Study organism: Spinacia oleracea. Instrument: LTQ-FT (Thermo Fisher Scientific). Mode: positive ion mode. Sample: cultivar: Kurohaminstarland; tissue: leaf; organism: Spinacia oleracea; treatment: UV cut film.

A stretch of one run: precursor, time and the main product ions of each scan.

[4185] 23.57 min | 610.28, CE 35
large (above 15% of base peak) at m/z 195.17, 397.22, 398.25, 448.17, 449.29, 577.21.
small (below 15%) at m/z 174.14, 192.26, 224.24, 236.24, 336.14, 348.30, 365.23, 366.25, 368.16, 369.22, 380.11, 434.22, 436.14, 437.22, 578.29, 592.23.

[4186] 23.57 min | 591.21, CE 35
large (above 15% of base peak) at m/z 248.21, 295.30, 347.08, 365.20, 379.19, 386.05, 425.43, 428.91, 446.69, 474.22, 485.88, 504.15, 512.14, 531.27, 555.00, 559.36, 561.96, 563.14, 572.39, 573.09, 582.61.
small (below 15%) at m/z 205.23.

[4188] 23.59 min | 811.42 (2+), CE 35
large (above 15% of base peak) at m/z 666.11, 679.74, 680.49, 722.63, 736.57, 737.45, 788.11, 1164.51.
small (below 15%) at m/z 308.24, 666.93, 723.47, 728.03, 788.95, 793.46, 994.33, 995.33, 1065.36, 1066.40, 1165.47, 1166.60, 1221.39, 1222.48.

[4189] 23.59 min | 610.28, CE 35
large (above 15% of base peak) at m/z 195.21, 397.21, 398.21, 448.12, 449.18, 577.22.
small (below 15%) at m/z 174.17, 192.09, 196.25, 224.24, 236.14, 336.13, 365.24, 366.31, 368.16, 380.25, 434.14, 436.15, 437.13, 578.19, 591.16, 592.19.

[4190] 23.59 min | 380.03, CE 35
large (above 15% of base peak) at m/z 311.21, 311.99.
small (below 15%) at m/z 310.12.

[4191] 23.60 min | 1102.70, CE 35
large (above 15% of base peak) at m/z 485.35, 647.29, 648.31, 665.17, 666.18, 1044.34, 1084.58.
small (below 15%) at m/z 339.10, 372.25, 486.34, 487.33, 504.09, 504.98, 607.34, 608.35, 633.31, 746.14, 875.21, 891.90, 892.90, 971.56, 989.38.

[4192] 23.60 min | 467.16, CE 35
large (above 15% of base peak) at m/z 149.17, 203.11, 279.20, 286.73, 296.40, 300.97, 301.99, 303.26, 304.13, 304.84, 317.28, 330.38, 367.21, 406.25, 407.09, 421.34, 430.36, 448.28, 449.16, 450.84, 452.29, 457.79.

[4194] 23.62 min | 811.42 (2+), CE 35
large (above 15% of base peak) at m/z 666.11, 680.03, 736.58, 737.53, 1164.46.
small (below 15%) at m/z 308.25, 666.94, 680.86, 722.32, 723.01, 727.65, 780.37, 787.98, 793.00, 793.75, 994.37, 1065.39, 1066.42, 1165.43, 1166.40, 1221.45, 1222.50.

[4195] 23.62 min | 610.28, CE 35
large (above 15% of base peak) at m/z 195.17, 365.23, 397.19, 398.30, 448.20, 449.23, 577.22.
small (below 15%) at m/z 174.17, 192.17, 196.17, 224.29, 236.27, 348.19, 366.26, 368.15, 369.24, 413.22, 434.25, 436.08, 437.18, 578.31, 592.23.

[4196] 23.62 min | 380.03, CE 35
large (above 15% of base peak) at m/z 311.24, 311.98.
small (below 15%) at m/z 310.00.

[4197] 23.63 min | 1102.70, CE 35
large (above 15% of base peak) at m/z 486.30, 647.30, 648.19, 665.22, 666.20, 1044.41, 1084.43.
small (below 15%) at m/z 339.22, 357.17, 372.16, 485.28, 504.12, 505.21, 598.44, 599.74, 607.23, 608.43, 638.38, 892.12, 893.24, 971.47, 989.58.

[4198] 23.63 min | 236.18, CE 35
large (above 15% of base peak) at m/z 86.14, 87.13.

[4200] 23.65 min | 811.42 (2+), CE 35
large (above 15% of base peak) at m/z 666.01, 680.09, 680.91, 722.71, 736.57, 737.44, 788.15, 1164.44, 1165.49.
small (below 15%) at m/z 666.93, 723.45, 727.75, 788.99, 793.21, 794.08, 994.27, 1065.38, 1066.49, 1166.47, 1221.61, 1222.46, 1223.49.

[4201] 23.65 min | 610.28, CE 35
large (above 15% of base peak) at m/z 195.09, 397.21, 398.20, 448.19, 449.28, 577.20.
small (below 15%) at m/z 174.15, 224.25, 236.25, 336.28, 348.25, 365.18, 366.22, 368.17, 369.17, 404.17, 434.10, 436.14, 437.31, 578.23, 591.16, 592.25.

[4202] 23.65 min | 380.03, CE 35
large (above 15% of base peak) at m/z 311.19, 311.98.
small (below 15%) at m/z 310.02.

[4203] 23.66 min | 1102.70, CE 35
large (above 15% of base peak) at m/z 485.30, 486.19, 647.32, 648.28, 665.23, 666.28, 1044.38, 1084.58.
small (below 15%) at m/z 339.13, 340.32, 391.06, 487.31, 504.20, 505.30, 607.22, 608.34, 891.58, 892.49, 893.39, 971.19, 989.45, 1083.86.

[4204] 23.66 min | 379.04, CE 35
large (above 15% of base peak) at m/z 309.98, 310.97.

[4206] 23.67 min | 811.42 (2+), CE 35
large (above 15% of base peak) at m/z 666.06, 679.76, 680.45, 722.66, 736.60, 737.50, 788.20, 1164.48, 1165.41.
small (below 15%) at m/z 666.82, 681.31, 723.51, 727.61, 728.46, 788.84, 792.98, 793.90, 1065.43, 1066.44, 1166.44, 1221.39, 1222.45.

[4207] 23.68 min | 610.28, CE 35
large (above 15% of base peak) at m/z 195.20, 397.23, 398.31, 448.15, 449.26, 577.23.
small (below 15%) at m/z 174.15, 196.22, 224.24, 236.13, 348.22, 365.19, 366.22, 368.15, 369.16, 434.26, 436.10, 578.32, 591.24, 592.22.

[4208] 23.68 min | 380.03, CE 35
large (above 15% of base peak) at m/z 311.19, 311.98.
small (below 15%) at m/z 310.14.

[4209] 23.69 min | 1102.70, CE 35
large (above 15% of base peak) at m/z 486.29, 647.23, 648.27, 665.20, 666.31, 1044.45, 1084.60.
small (below 15%) at m/z 339.03, 372.44, 485.30, 487.30, 536.35, 607.30, 608.38, 632.20, 746.43, 892.44, 893.37, 971.56, 989.44, 1043.63, 1083.93.

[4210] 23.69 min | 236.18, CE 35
large (above 15% of base peak) at m/z 86.13.
small (below 15%) at m/z 87.20.

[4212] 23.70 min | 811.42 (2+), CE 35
large (above 15% of base peak) at m/z 666.12, 679.74, 680.42, 722.58, 736.53, 737.37, 788.15, 1164.42, 1165.48.
small (below 15%) at m/z 666.93, 723.57, 728.03, 788.85, 793.08, 793.94, 994.40, 1065.37, 1066.40, 1166.48, 1221.46, 1222.57, 1223.58.

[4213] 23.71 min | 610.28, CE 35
large (above 15% of base peak) at m/z 195.17, 397.24, 398.36, 448.18, 449.17, 577.21.
small (below 15%) at m/z 174.14, 192.15, 224.12, 236.16, 348.11, 365.30, 366.27, 368.20, 369.20, 404.25, 434.23, 435.51, 436.21, 437.30, 578.28, 592.32.

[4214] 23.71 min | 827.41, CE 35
large (above 15% of base peak) at m/z 422.31, 613.63, 682.07, 695.65, 696.40, 697.60, 729.88, 752.51, 767.74, 785.73, 804.32, 809.13, 810.03, 813.47.
small (below 15%) at m/z 509.78, 629.41, 687.57, 712.74, 739.13, 790.36, 791.19, 803.48.

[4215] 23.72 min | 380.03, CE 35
large (above 15% of base peak) at m/z 311.20, 312.01.
small (below 15%) at m/z 310.17.

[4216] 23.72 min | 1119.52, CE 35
large (above 15% of base peak) at m/z 607.15, 1058.23, 1087.35.
small (below 15%) at m/z 624.36, 795.27, 942.95, 1075.19, 1083.03.

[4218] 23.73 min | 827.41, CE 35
large (above 15% of base peak) at m/z 579.17, 629.08, 681.89, 696.32, 738.93, 744.07, 752.65, 763.42, 772.57, 790.87, 804.31, 809.18.
small (below 15%) at m/z 472.52, 490.60, 509.30, 543.60, 615.02, 618.61, 665.34, 683.35, 687.26, 705.90.

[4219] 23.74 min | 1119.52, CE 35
large (above 15% of base peak) at m/z 987.11, 988.07.

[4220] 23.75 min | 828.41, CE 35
large (above 15% of base peak) at m/z 381.20, 410.00, 467.83, 508.99, 527.02, 551.08, 555.73, 610.77, 624.12, 666.57, 685.56, 689.84, 739.76, 750.73, 753.99, 783.96, 791.96, 792.57, 796.59, 802.13, 809.55, 810.50.

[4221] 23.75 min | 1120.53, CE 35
large (above 15% of base peak) at m/z 752.29, 763.52, 766.58, 883.73, 940.42, 968.44, 1092.46.

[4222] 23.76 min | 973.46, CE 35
large (above 15% of base peak) at m/z 764.61, 792.90, 839.20, 939.23.
small (below 15%) at m/z 381.28, 411.13, 457.87, 473.13, 585.63, 609.25, 634.77, 662.17, 663.61, 729.24, 745.34, 789.14, 916.20, 923.25, 939.93, 941.23, 946.40, 951.91.

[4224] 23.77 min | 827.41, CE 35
large (above 15% of base peak) at m/z 365.70, 490.98, 571.04, 628.86, 643.55, 665.05, 681.42, 688.36, 696.27, 703.05, 740.97, 744.39, 752.49, 753.49, 759.12, 783.36, 791.24, 794.28, 794.99, 804.86, 809.31, 811.51.

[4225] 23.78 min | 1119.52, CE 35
large (above 15% of base peak) at m/z 649.33, 715.54, 942.63, 974.35, 1075.42.

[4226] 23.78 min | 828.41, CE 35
large (above 15% of base peak) at m/z 459.59, 489.27, 634.00, 650.46, 659.04, 659.67, 666.72, 676.45, 689.19, 696.66, 697.42, 698.65, 720.39, 730.40, 736.47, 739.91, 742.52, 752.90, 753.83, 777.45, 805.23, 810.21.

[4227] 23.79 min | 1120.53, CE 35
large (above 15% of base peak) at m/z 421.22, 487.41, 544.95, 687.76, 792.86, 819.86, 982.88, 1062.05.

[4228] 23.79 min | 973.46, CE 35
large (above 15% of base peak) at m/z 939.15, 948.53, 951.78.
small (below 15%) at m/z 502.29, 549.34, 570.24, 606.05, 608.57, 609.27, 697.01, 713.86, 740.08, 792.87, 797.28, 810.47, 815.38, 867.90, 897.59, 906.04, 929.28, 940.77, 956.18.

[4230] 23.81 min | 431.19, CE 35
large (above 15% of base peak) at m/z 205.16, 246.33, 251.22, 268.58, 279.17, 314.36, 332.40, 333.39, 364.81, 366.22, 377.33, 382.97, 385.92, 395.26, 403.01, 411.90, 413.06, 414.58, 415.30.
small (below 15%) at m/z 267.18, 315.53, 334.38.

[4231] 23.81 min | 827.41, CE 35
large (above 15% of base peak) at m/z 633.19, 674.73, 696.44, 752.50, 753.12, 761.46, 779.33, 782.53, 785.95, 790.84, 795.10, 799.18, 804.40, 809.07, 809.89.
small (below 15%) at m/z 549.32, 632.42, 646.09, 744.89, 783.20, 789.37, 813.14.

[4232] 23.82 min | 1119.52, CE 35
large (above 15% of base peak) at m/z 1025.21, 1045.90, 1069.15.

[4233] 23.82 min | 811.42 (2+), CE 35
large (above 15% of base peak) at m/z 666.42, 680.00, 722.63, 736.58, 1164.43, 1165.47.
small (below 15%) at m/z 308.24, 665.72, 680.91, 723.39, 727.65, 737.43, 787.76, 788.51, 793.41, 994.43, 1065.41, 1066.42, 1166.52, 1221.46, 1222.53, 1223.49.

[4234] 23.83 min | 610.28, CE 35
large (above 15% of base peak) at m/z 195.09, 397.16, 398.19, 448.20, 449.22, 577.20.
small (below 15%) at m/z 174.08, 192.15, 224.30, 236.18, 348.24, 365.15, 366.24, 368.26, 413.21, 434.28, 436.13, 437.27, 578.24, 592.24.

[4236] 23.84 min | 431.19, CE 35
large (above 15% of base peak) at m/z 127.27, 181.14, 183.16, 233.30, 251.01, 305.07, 314.13, 317.40, 319.22, 332.29, 333.33, 341.12, 371.23, 377.00, 387.24, 403.61, 412.73, 413.39, 416.08.
small (below 15%) at m/z 175.02, 374.51, 407.02.

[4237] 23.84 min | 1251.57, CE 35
large (above 15% of base peak) at m/z 827.18.

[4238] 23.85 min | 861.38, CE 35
large (above 15% of base peak) at m/z 330.96, 361.14, 451.24, 465.37, 500.19, 526.96, 549.18, 579.45, 613.47, 620.97, 622.18, 671.45, 691.38, 720.85, 726.41, 728.91, 737.47, 741.65, 796.65, 818.87, 839.08, 841.43.

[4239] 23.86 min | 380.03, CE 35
large (above 15% of base peak) at m/z 311.08, 311.94.
small (below 15%) at m/z 309.97.

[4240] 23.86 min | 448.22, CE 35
large (above 15% of base peak) at m/z 195.05, 213.02, 233.15, 236.09, 250.98, 268.64, 285.09, 404.22, 412.38, 416.45, 420.44.
small (below 15%) at m/z 145.19, 183.19, 286.14, 309.14, 327.46, 343.58, 368.10, 371.20, 425.97, 429.27, 430.15.

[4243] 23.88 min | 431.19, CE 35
large (above 15% of base peak) at m/z 147.25, 197.21, 259.24, 266.90, 318.32, 362.48, 387.29, 394.06, 404.35, 412.63, 413.34.
small (below 15%) at m/z 240.02, 278.16, 283.92, 285.33, 286.33, 289.19, 300.34, 331.29, 354.13, 367.39, 407.56.

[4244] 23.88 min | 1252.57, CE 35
large (above 15% of base peak) at m/z 1063.44.

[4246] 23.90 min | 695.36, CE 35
large (above 15% of base peak) at m/z 259.10, 285.29, 287.37, 291.27, 311.50, 393.41, 411.38, 429.46, 465.18, 486.62, 505.51, 543.20, 566.00, 596.14, 597.17, 609.30, 648.72, 659.68, 677.18.

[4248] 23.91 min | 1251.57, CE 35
large (above 15% of base peak) at m/z 584.18, 1116.99.

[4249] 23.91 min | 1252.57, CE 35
large (above 15% of base peak) at m/z 798.08.

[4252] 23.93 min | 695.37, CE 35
large (above 15% of base peak) at m/z 269.05, 285.22, 309.47, 315.47, 411.27, 426.24, 429.32, 446.28, 513.64, 532.89, 540.11, 551.00, 597.42, 645.21, 661.24, 662.98, 677.16.
small (below 15%) at m/z 287.13, 347.28, 393.52, 447.28, 659.06.

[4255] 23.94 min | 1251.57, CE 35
large (above 15% of base peak) at m/z 1101.88, 1186.42, 1188.97.

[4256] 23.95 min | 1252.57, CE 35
large (above 15% of base peak) at m/z 1015.41, 1103.06.

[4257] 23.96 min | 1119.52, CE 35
large (above 15% of base peak) at m/z 410.30, 645.35, 1058.77, 1087.47.

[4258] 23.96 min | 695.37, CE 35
large (above 15% of base peak) at m/z 285.37, 411.46, 429.43, 537.99, 553.49, 597.40, 613.27, 620.74, 663.20, 677.08.
small (below 15%) at m/z 261.32, 358.06, 462.38, 487.58, 589.35, 605.26, 645.26, 659.33, 668.07, 672.60, 677.79, 679.24.

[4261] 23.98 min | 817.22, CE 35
large (above 15% of base peak) at m/z 309.05, 331.86, 347.16, 742.57, 798.43.
small (below 15%) at m/z 291.13, 360.44, 389.71, 523.28, 536.45, 655.03, 686.91, 693.99, 729.43, 743.48, 749.57, 775.68, 776.82, 780.85, 786.90, 794.46, 800.06.

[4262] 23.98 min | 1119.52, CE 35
large (above 15% of base peak) at m/z 784.38, 943.54, 981.03.

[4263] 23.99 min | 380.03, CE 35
large (above 15% of base peak) at m/z 310.98, 311.94.
small (below 15%) at m/z 309.97.

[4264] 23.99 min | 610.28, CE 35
large (above 15% of base peak) at m/z 195.13, 397.24, 398.25, 448.17, 449.20, 577.21.
small (below 15%) at m/z 174.17, 192.24, 224.20, 236.11, 336.14, 348.23, 365.21, 366.26, 368.18, 380.25, 413.22, 434.23, 436.13, 437.16, 578.28, 592.23.

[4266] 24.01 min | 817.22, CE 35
large (above 15% of base peak) at m/z 309.14, 332.10, 347.18, 686.72.
small (below 15%) at m/z 257.27, 289.10, 308.53, 330.96, 407.31, 490.98, 559.28, 569.00, 589.34, 729.43, 742.59, 784.83, 787.06, 795.20, 799.22, 800.42, 802.56, 808.69.

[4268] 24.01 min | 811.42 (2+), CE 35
large (above 15% of base peak) at m/z 666.47, 680.05, 736.60, 737.45, 1164.49, 1165.47.
small (below 15%) at m/z 665.74, 680.97, 722.39, 723.09, 727.71, 728.46, 787.73, 788.44, 793.06, 794.03, 994.32, 1065.44, 1066.46, 1166.50, 1221.52, 1222.50.
